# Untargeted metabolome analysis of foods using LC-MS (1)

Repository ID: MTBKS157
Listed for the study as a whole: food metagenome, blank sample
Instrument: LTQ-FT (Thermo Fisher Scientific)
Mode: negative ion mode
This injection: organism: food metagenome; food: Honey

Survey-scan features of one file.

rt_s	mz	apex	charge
697	277.031	2.6e5	1
697	1025.321	1.7e5	1
697	225.061	9.6e4	1
701	521.167	9.3e4	1
703	359.117	8.4e4	-
703	405.121	6.7e4	1
709	225.060	1.2e5	-
709	195.050	9.5e4	-
711	377.082	5.0e5	1
713	719.190	2.7e5	1
713	881.237	1.2e5	1
713	195.050	1.0e5	-
715	215.032	1.1e5	-
737	215.032	3.2e5	-
739	255.071	2.7e5	1
739	397.089	1.4e5	-
748	375.111	8.1e5	1
748	395.092	4.2e5	-
748	559.139	5.0e4	-
750	215.032	3.2e5	1
752	373.095	6.2e4	-
756	557.142	1.5e5	-
758	613.776	8.0e4	-
758	552.400	5.8e4	-
760	195.050	2.0e5	1
762	225.060	1.4e6	1
762	285.081	3.4e5	1
762	371.116	2.4e5	1
762	253.055	1.7e5	-
762	552.384	6.3e4	-
762	315.091	6.0e4	-
762	269.086	5.7e4	-
762	394.564	5.2e4	-
764	267.070	2.0e5	-
764	613.761	1.1e5	-
769	195.050	2.0e5	-
769	538.164	1.3e5	-
769	217.029	6.4e4	-
771	690.477	1.1e5	-
771	336.127	6.1e4	-
771	424.916	5.3e4	-
772	789.153	8.2e4	-
774	537.161	6.8e5	-
774	1054.318	1.5e5	1
774	1025.319	8.4e4	1
774	1083.323	5.9e4	1
774	217.029	5.8e4	-
776	387.111	2.1e6	1
776	729.218	1.1e6	1
776	683.215	9.4e5	1
776	359.116	7.3e5	1
776	891.266	7.0e5	1
776	845.262	3.6e5	1
776	447.131	3.2e5	1
776	699.209	3.1e5	1
776	485.146	2.9e5	1
776	357.101	2.8e5	-
776	253.055	2.5e5	-
776	539.132	2.1e5	1
776	1007.310	2.1e5	1
776	521.166	2.0e5	1
776	371.116	1.9e5	-
776	533.166	1.5e5	1
776	519.151	1.4e5	-
776	501.141	1.3e5	-
776	759.229	1.1e5	1
776	1187.366	9.2e4	1
776	921.276	9.0e4	1
776	299.096	7.7e4	-
776	394.573	6.4e4	-
776	1043.285	6.0e4	1
776	365.106	5.3e4	-
778	405.121	7.3e5	1
778	255.071	5.9e5	1
778	341.106	5.0e5	-
778	417.121	4.4e5	1
778	579.170	2.8e5	1
778	567.171	2.5e5	1
778	609.180	2.3e5	1
778	415.105	2.2e5	1
778	321.080	2.2e5	1
778	690.487	1.6e5	-
778	647.195	1.5e5	1
778	226.064	1.5e5	-
778	613.770	1.4e5	-
778	535.145	1.4e5	-
778	789.126	9.8e4	-
778	477.141	9.2e4	1
778	311.096	7.7e4	-
778	461.146	7.6e4	-
778	471.131	7.4e4	-
778	395.093	7.4e4	-
778	861.257	6.3e4	1
778	623.195	5.3e4	-
778	403.106	5.0e4	-
779	1053.314	3.6e5	-
779	637.175	2.7e5	1
779	499.161	1.2e5	1
779	475.125	1.1e5	1
779	799.223	1.0e5	-
